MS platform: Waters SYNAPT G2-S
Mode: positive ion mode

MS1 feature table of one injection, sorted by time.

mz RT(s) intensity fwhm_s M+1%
198.921 826 1.3e2 20 -
208.884 826 1.2e2 19 -
171.100 826 1.2e2 12 -
192.981 826 1.1e2 36 -
209.930 826 9.6e1 8 -
266.884 826 9.5e1 15 -
164.971 826 7.9e1 7 -
256.899 827 1.4e2 42 -
194.924 827 1.4e2 36 -
218.939 827 1.4e2 35 -
278.833 827 1.2e2 17 -
136.922 827 1.1e2 25 -
159.013 827 1.0e2 13 -
168.957 827 8.1e1 16 -
220.112 828 1.6e2 23 -
213.162 828 1.5e2 45 -
459.811 828 1.3e2 25 -
403.824 828 7.5e1 7 -
206.915 830 2.1e2 17 -
197.920 830 1.6e2 42 -
156.077 830 1.1e2 18 -
236.945 830 1.1e2 9 -
185.006 830 1.0e2 18 -
172.943 830 1.0e2 15 -
122.973 830 9.1e1 15 -
174.932 830 7.9e1 17 -
200.974 831 2.0e2 22 -
212.964 831 1.6e2 53 -
250.960 831 1.3e2 23 -
104.964 831 1.2e2 17 -
188.924 832 1.7e2 47 -
414.272 832 1.6e2 20 -
274.897 832 1.3e2 43 -
270.917 832 1.2e2 19 -
292.889 832 9.0e1 11 -
153.004 832 8.4e1 6 -
114.950 832 8.0e1 9 -
230.868 832 7.7e1 8 -
245.077 833 1.4e2 34 -
224.928 833 1.3e2 10 -
236.878 833 1.3e2 16 -
230.930 833 1.2e2 33 -
149.940 833 1.2e2 18 -
208.954 833 1.1e2 6 -
241.885 833 1.0e2 19 -
164.930 833 9.9e1 22 -
135.957 833 9.6e1 14 -
186.924 833 9.2e1 9 -
167.928 833 8.9e1 17 -
320.900 833 8.1e1 10 -
142.966 834 1.1e2 10 -
203.143 834 1.0e2 12 -
276.875 834 9.1e1 10 -
176.947 834 8.8e1 7 -
319.864 834 7.8e1 10 -
246.885 835 1.5e2 22 -
146.995 835 1.2e2 13 -
238.944 835 9.5e1 15 -
319.083 835 8.4e1 19 -
248.863 835 7.9e1 14 -
197.925 835 7.8e1 11 -
209.927 836 1.7e2 15 -
290.888 836 1.2e2 13 -
212.937 836 1.1e2 9 -
138.971 836 1.1e2 13 -
194.932 836 9.8e1 11 -
232.928 836 8.5e1 14 -
156.890 836 7.5e1 25 -
210.934 837 1.9e2 6 -
250.963 837 1.7e2 27 -
284.894 837 1.4e2 36 -
256.886 837 8.8e1 17 -
182.962 839 2.3e2 40 -
282.221 839 1.6e2 15 -
141.982 839 1.2e2 23 -
172.862 839 1.2e2 65 -
355.069 840 2.3e2 22 -
204.946 840 1.6e2 26 -
258.886 840 1.4e2 12 -
203.179 840 1.2e2 7 -
132.979 840 9.7e1 35 -
192.910 840 9.1e1 13 -
264.913 841 1.6e2 29 -
263.876 841 1.0e2 9 -
229.236 841 7.9e1 8 -
191.918 842 1.8e2 27 -
220.905 842 1.6e2 23 -
278.835 842 1.4e2 9 -
258.952 842 1.2e2 13 -
272.930 842 1.1e2 13 -
154.983 842 1.1e2 23 -
459.809 842 9.4e1 17 -
258.903 843 1.4e2 14 -
158.960 843 1.1e2 8 -
185.912 843 8.5e1 13 -
207.986 844 2.0e2 23 -
272.877 844 1.8e2 11 -
154.932 844 1.4e2 85 -
236.946 844 1.3e2 33 -
100.956 844 1.2e2 22 -
